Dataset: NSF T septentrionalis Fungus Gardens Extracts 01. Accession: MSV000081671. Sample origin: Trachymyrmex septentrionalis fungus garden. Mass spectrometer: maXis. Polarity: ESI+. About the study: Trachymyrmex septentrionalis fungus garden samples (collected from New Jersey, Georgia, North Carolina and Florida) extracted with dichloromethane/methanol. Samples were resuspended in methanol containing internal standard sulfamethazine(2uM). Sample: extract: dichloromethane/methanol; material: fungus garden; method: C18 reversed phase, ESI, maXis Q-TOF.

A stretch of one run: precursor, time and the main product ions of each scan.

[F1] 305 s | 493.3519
mz	Height
199.1447	100
439.3115	88
237.1458	83
341.2265	78
287.1967	70
243.1004	70
491.3694	64
195.1196	57
259.1303	57
198.1148	57
245.1318	56
355.2016	56
311.0938	56
315.2530	56

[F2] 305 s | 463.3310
mz	Height
463.3333	100
209.1350	10
215.1442	9
369.2351	9
195.1200	8
428.1281	8
393.0837	8
201.1629	7
235.1536	7
252.1827	7
293.1465	7
289.1501	7
291.1566	7
294.1927	6

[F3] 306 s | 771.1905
mz	Height
287.0591	100
177.0530	72
184.0730	59
317.0664	27
769.4322	23
390.0732	21
340.2209	20
378.1189	19
641.2985	19
331.1817	18
322.2302	18
734.3627	18
485.1468	17
413.0685	17

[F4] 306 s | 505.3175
mz	Height
201.1619	100
267.1387	72
187.1465	71
253.1451	69
451.2738	68
503.3385	64
295.2010	62
204.1439	60
287.1329	59
365.2469	57
289.1411	55
243.1373	53
211.1495	52
311.1646	52

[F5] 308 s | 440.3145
mz	Height
438.3381	100
440.3178	63
184.0745	5
243.1387	4
179.0889	4
339.2103	4

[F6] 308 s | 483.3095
mz	Height
319.1883	100
480.2986	24
481.3389	19
267.1748	19
320.1933	18
481.2970	17
480.3409	17
233.1534	16
450.3017	16
185.1335	16
419.2889	16
240.1446	15
483.3098	15
187.1496	15

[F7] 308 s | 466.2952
mz	Height
466.2950	100
463.3229	12
450.3351	11
464.2984	10
189.1627	9
197.1320	7
223.1523	7
339.2292	7
429.2948	7
239.1788	7
184.0760	6
253.1553	6
432.2562	6
207.1004	6

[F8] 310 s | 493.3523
mz	Height
491.3648	100
335.2566	68
464.2057	50
273.1500	44
439.2672	34
491.3126	33
178.0941	31
199.1414	30
189.1636	29
463.2769	27
197.1373	27
385.3107	24
317.1679	24
439.3201	23

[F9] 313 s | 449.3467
mz	Height
349.3102	100
350.3153	39
199.1687	31
211.1747	29
213.1273	29
447.2682	27
241.1968	27
447.2365	27
261.1855	26
421.2370	24
331.3073	24
185.1339	21
203.1027	21
243.0692	21

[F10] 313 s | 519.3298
mz	Height
516.3436	100
519.3277	90
185.1379	81
517.3480	81
261.1472	79
501.2775	75
187.1195	71
383.2545	71
281.1575	69
517.3035	61
235.1125	59
245.1145	59
205.1314	55
205.1568	54

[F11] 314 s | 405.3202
mz	Height
315.2677	100
333.2840	96
193.1609	88
181.1239	71
187.1450	66
253.1375	65
263.1384	63
360.6816	63
261.0720	61
309.1832	59
217.1456	56
335.1970	56
334.2781	55
189.1626	54

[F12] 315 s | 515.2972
mz	Height
513.2840	100
497.2790	85
513.3253	77
463.2841	76
295.1727	64
231.1710	59
281.1475	59
187.1140	58
241.0781	54
479.3160	54
249.1615	50
233.1557	48
227.1451	46
253.1729	46
